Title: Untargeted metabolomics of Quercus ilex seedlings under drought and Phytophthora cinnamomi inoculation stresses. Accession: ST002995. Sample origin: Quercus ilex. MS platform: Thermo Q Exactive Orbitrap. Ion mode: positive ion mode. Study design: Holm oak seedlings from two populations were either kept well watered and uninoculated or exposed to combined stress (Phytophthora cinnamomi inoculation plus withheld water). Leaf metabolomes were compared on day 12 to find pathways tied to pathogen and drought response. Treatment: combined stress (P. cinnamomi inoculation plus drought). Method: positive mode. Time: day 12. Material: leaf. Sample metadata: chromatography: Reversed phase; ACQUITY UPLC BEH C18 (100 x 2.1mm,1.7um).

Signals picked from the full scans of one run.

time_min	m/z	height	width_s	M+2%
5.10	443.1671	3.0e6	3	-
5.10	426.2229	1.3e6	3	-
5.10	517.2249	1.3e6	4	-
5.10	221.1145	1.2e6	4	-
5.10	317.1017	1.1e6	4	-
5.11	287.1486	9.2e6	3	-
5.11	309.1007	7.4e6	4	-
5.11	481.0970	6.5e6	4	-
5.11	411.1620	4.5e6	4	-
5.11	505.1310	4.5e6	3	-
5.11	223.1326	3.6e6	4	-
5.11	191.1428	3.0e6	5	-
5.11	227.0914	2.3e6	4	-
5.11	249.0730	2.1e6	3	-
5.11	155.1064	2.1e6	7	-
5.11	503.0789	2.0e6	4	-
5.11	411.1986	1.9e6	3	-
5.11	243.1224	1.9e6	4	-
5.11	319.0443	1.5e6	5	-
5.11	241.0678	1.3e6	4	-
5.11	121.0646	1.1e6	4	-
5.11	159.0650	1.0e6	9	-
5.12	270.2060	9.4e6	4	-
5.12	147.1166	9.4e6	4	-
5.12	121.1010	8.2e6	4	-
5.12	107.0853	7.3e6	4	-
5.12	471.2712	6.9e6	3	-
5.12	193.0857	6.4e6	5	-
5.12	515.1885	5.3e6	3	-
5.12	211.1300	5.1e6	4	-
5.12	151.0751	5.1e6	4	-
5.12	165.0908	4.9e6	5	-
5.12	151.1479	4.5e6	3	-
5.12	85.0646	4.2e6	4	-
5.12	105.0697	4.0e6	4	-
5.12	510.2329	3.8e6	3	-
5.12	356.0913	3.5e6	4	-
5.12	233.0779	3.4e6	3	-
5.12	249.1458	3.3e6	3	-
5.12	244.1215	3.1e6	3	-
5.12	171.1376	2.9e6	4	-
5.12	324.0651	2.5e6	4	-
5.12	341.1269	2.4e6	3	-
5.12	263.1041	2.4e6	3	-
5.12	182.1174	2.1e6	3	-
5.12	249.0430	1.7e6	3	-
5.12	461.1628	1.5e6	4	-
5.12	133.0646	1.4e6	4	-
5.12	131.0853	1.3e6	4	-
5.12	327.0733	1.3e6	3	-
5.12	125.0959	1.3e6	5	-
5.12	406.2066	1.2e6	3	-
5.12	137.1323	1.2e6	4	-
5.12	293.1230	1.2e6	4	-
5.12	141.0908	1.1e6	4	-
5.12	171.1164	1.1e6	4	-
5.12	139.0751	1.1e6	4	-
5.12	331.1533	1.0e6	4	-
5.12	325.0738	9.9e5	3	-
5.13	129.0544	3.5e6	85	-
5.13	437.2140	2.9e6	2	-
5.13	435.1280	2.8e6	3	-
5.13	523.1916	2.3e6	4	-
5.13	331.1283	2.0e6	3	-
5.13	434.2014	1.9e6	4	-
5.13	535.1416	1.6e6	3	-
5.13	315.0707	1.6e6	4	-
5.13	93.0697	1.4e6	4	-
5.13	387.2008	1.2e6	9	-
5.13	205.1221	1.1e6	6	-
5.13	479.1525	1.0e6	6	-
5.13	493.1890	9.2e5	3	-
5.15	127.0751	6.8e6	4	-
5.15	441.1960	4.3e6	5	-
5.15	258.1332	3.4e6	3	-
5.15	404.2273	3.3e6	5	-
5.15	439.1569	2.3e6	4	-
5.15	229.0469	2.2e6	3	-
5.15	335.1331	2.1e6	5	-
5.15	263.0886	2.0e6	4	-
5.15	173.0807	2.0e6	4	-
5.15	183.1377	1.4e6	4	-
5.15	379.1723	1.3e6	3	-
5.15	71.0490	1.1e6	3	-
5.15	181.0493	1.0e6	5	-
5.15	125.0231	9.3e5	4	-
5.16	219.1012	7.8e6	3	-
5.16	458.2225	7.2e6	5	-
5.16	131.0701	6.3e6	4	-
5.16	275.0434	6.1e6	4	-
5.16	423.1855	4.6e6	5	-
5.16	236.1488	3.1e6	4	-
5.16	485.1986	2.1e6	4	-
5.16	205.1069	1.9e6	3	-
5.16	290.0080	1.9e6	4	-
5.16	240.0751	1.5e6	4	-
5.16	103.0752	1.4e6	23	-
5.16	475.1934	1.3e6	4	-
5.16	545.1987	9.9e5	3	-
5.17	765.2564	6.7e6	3	-
5.17	419.1694	5.2e6	3	-
5.17	163.0751	4.0e6	6	-
5.17	557.1831	3.2e6	4	-
5.17	265.1067	3.1e6	3	-
5.17	131.0490	2.5e6	6	-
5.17	387.1410	2.4e6	5	-
5.17	575.2089	2.4e6	4	-
5.17	570.2537	1.8e6	4	-
5.17	760.3014	1.8e6	3	-
5.17	551.1865	1.7e6	2	-
5.17	205.0858	1.5e6	3	-
5.17	405.1734	1.3e6	6	-
5.17	603.2038	1.3e6	3	-
5.18	197.0806	5.1e6	3	-
5.18	404.1545	4.4e6	3	-
5.18	179.0700	3.8e6	4	-
5.18	369.1176	3.7e6	3	-
5.18	105.0333	3.4e6	3	-
5.18	435.2571	9.8e5	3	-
5.18	420.1282	9.5e5	3	-
5.20	109.1010	8.2e6	3	-
5.20	169.1221	6.7e6	5	-
5.20	365.1339	6.3e6	3	-
5.20	109.0646	3.8e6	8	-
5.20	355.1722	2.4e6	4	-
5.20	376.2325	1.7e6	3	-
5.20	128.1068	1.2e6	4	-
5.20	331.1747	1.2e6	3	-
5.21	225.1094	6.6e6	3	-
5.21	267.1564	2.7e6	4	-
5.21	185.1170	2.0e6	7	-
5.21	529.1885	1.6e6	3	-
5.21	304.1290	1.2e6	3	-
5.21	203.1275	1.1e6	3	-
5.23	315.0707	4.0e6	3	-
5.23	273.0754	3.9e6	4	-
5.23	307.1285	3.5e6	3	-
5.23	607.2354	3.3e6	2	-
5.23	531.1467	2.2e6	3	-
5.23	227.1250	1.6e6	5	-
5.23	153.0179	1.4e6	5	-
5.23	373.0913	9.2e5	3	-
5.24	417.1727	7.2e6	3	-
5.24	242.1748	5.4e6	3	-
5.24	433.1675	5.1e6	6	-
5.24	412.2173	2.8e6	3	-
5.24	447.1468	1.9e6	6	-
5.24	445.1098	1.3e6	3	-
5.24	283.0810	1.0e6	5	-
5.24	193.1586	9.6e5	5	-
5.24	251.1620	9.4e5	4	-
5.25	411.1984	9.0e6	4	-
5.25	570.2539	7.5e6	4	-
5.25	191.1428	4.2e6	4	-
5.25	423.1256	2.6e6	3	-
5.25	455.1994	2.2e6	3	-
5.25	163.1479	9.4e5	3	-
5.27	483.1467	5.1e6	6	-
5.27	209.0806	4.1e6	11	-
5.27	211.0962	3.5e6	5	-
5.27	623.2302	3.3e6	5	-
5.27	202.1435	3.1e6	3	-
5.27	441.1960	2.3e6	3	-
5.27	223.1327	2.0e6	4	-
5.27	465.2324	1.9e6	4	-
5.27	541.1884	1.9e6	3	-
5.27	445.2650	1.7e6	3	-
5.27	507.1580	1.6e6	3	-
5.27	335.1332	1.2e6	7	-
5.27	485.1762	1.2e6	3	-
5.27	482.2590	1.1e6	3	-
5.27	618.2749	1.1e6	4	-
5.27	224.1254	1.1e6	3	-
5.27	475.1781	1.0e6	4	-
5.28	251.1273	4.8e6	5	-
5.28	371.1671	4.2e6	3	-
5.28	197.0807	4.1e6	4	-
5.28	639.0949	3.4e6	7	-
5.28	182.1900	2.4e6	3	-
5.28	348.2012	2.1e6	3	-
5.28	542.2061	2.0e6	3	-
5.28	237.1110	1.4e6	8	-
5.28	375.1620	1.2e6	7	-
5.28	233.1168	1.2e6	4	-
5.28	447.2219	1.1e6	4	-
5.29	317.1379	6.5e6	3	-
5.29	505.2035	2.5e6	2	-
5.29	612.3006	2.2e6	3	-
5.29	567.2423	2.2e6	3	-
5.29	395.1694	2.1e6	3	-
5.29	374.2531	1.8e6	3	-
5.29	566.2345	1.5e6	3	-
5.29	369.1303	1.2e6	3	-
5.29	531.2220	1.1e6	3	-
5.29	319.1116	9.6e5	3	-
5.29	413.1793	9.2e5	4	-
5.31	347.1484	6.6e6	4	-
5.31	409.1826	3.1e6	3	-
5.31	431.1669	2.6e6	3	-
5.31	179.0700	2.4e6	5	-
